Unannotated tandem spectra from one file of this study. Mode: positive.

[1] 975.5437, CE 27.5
975.5450=100;519.6100=2;503.8163=1;432.9325=1;327.0787=1;313.3313=4;312.3254=12;213.0460=1;178.0420=1;166.1243=1;142.8367=1

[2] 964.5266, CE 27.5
676.2716=6;675.2663=100;657.2551=10;644.2493=9;643.2390=9;556.1943=3;511.1977=5;498.1885=4;497.1825=33;496.1753=5;483.1653=8;482.1591=8;469.1479=6

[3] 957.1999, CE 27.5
661.1456=77;545.1332=31;499.0933=35;481.0848=14;383.0821=47;365.0735=34;323.0623=14;311.0622=12;299.0638=13;281.0510=100;263.0403=34;257.0520=18;245.0511=56;239.0401=15;221.0298=73;185.0296=30;173.0297=66;163.0391=98;161.0300=22;155.0192=28;143.0191=17;119.0195=13

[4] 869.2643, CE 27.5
545.1656=11;384.1149=3;383.1125=100;341.0657=15;329.0653=3;315.0498=66;137.0234=5;81.0706=4

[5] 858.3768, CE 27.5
840.3661=5;684.2764=17;576.1976=14;558.1870=6;513.1658=10;485.1713=5;438.1184=6;420.1078=9;408.1080=5;390.0975=16;375.0865=7;372.0867=12;357.0759=8;345.0756=14;329.0807=6;327.0646=5;273.0920=5;247.0758=8;235.0755=10;229.1549=39;86.0971=9;70.0660=100

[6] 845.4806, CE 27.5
845.4811=100;834.0256=1;463.0538=1;344.1058=1;293.8840=1;258.7495=1;250.7661=1;214.0395=1;181.1210=1

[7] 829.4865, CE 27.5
829.4872=100;576.3396=2;556.7401=2;551.2533=2;257.8476=2;183.8739=2

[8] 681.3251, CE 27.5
681.3255=100;469.3278=2;269.1078=3;243.7853=2;162.9840=1;143.0854=2;81.0705=2;79.0548=2;78.0720=1;70.0659=2

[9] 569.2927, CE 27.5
569.2939=100;471.2224=1;457.2058=2;407.2408=1;331.1004=2;201.0378=1;185.0425=2;159.1172=1;125.0963=2;119.0856=1;109.1019=1;97.0654=1;95.0860=2;93.0705=1;91.0552=1;85.0293=1;84.0816=1;81.0705=1;79.0546=1;70.0659=1;69.0344=1;52.9983=1

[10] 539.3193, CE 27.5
539.3188=100;447.3286=1;259.0786=1;203.0542=1;197.1337=1;169.1015=1;155.0851=1;143.0855=1;133.1013=1;121.1013=1;119.0856=1;117.0700=1;107.0860=1;105.0700=1;95.0862=1;93.0705=1;91.0548=1;81.0705=2;79.0549=1;69.0706=1;67.0551=2;55.0550=1

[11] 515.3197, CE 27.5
515.3192=100;497.3623=1;455.3516=1;437.3412=1;187.1485=1;159.1175=1;145.1010=1;135.1172=1;123.1172=1;121.1014=1;119.0859=1;109.1015=1;107.0862=1;105.0701=1;95.0861=2;93.0705=1;83.0863=1;81.0705=1;79.0549=1;69.0707=1;67.0549=1;55.0551=1

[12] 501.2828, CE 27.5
501.2825=100;121.0652=1;119.0859=1;109.1012=1;95.0862=1;70.0660=1

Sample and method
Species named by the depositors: Ficus carica
Acquired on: Q Exactive
Study: Reference metabolome of Ficus carica, several tissues, redundant spectra removed
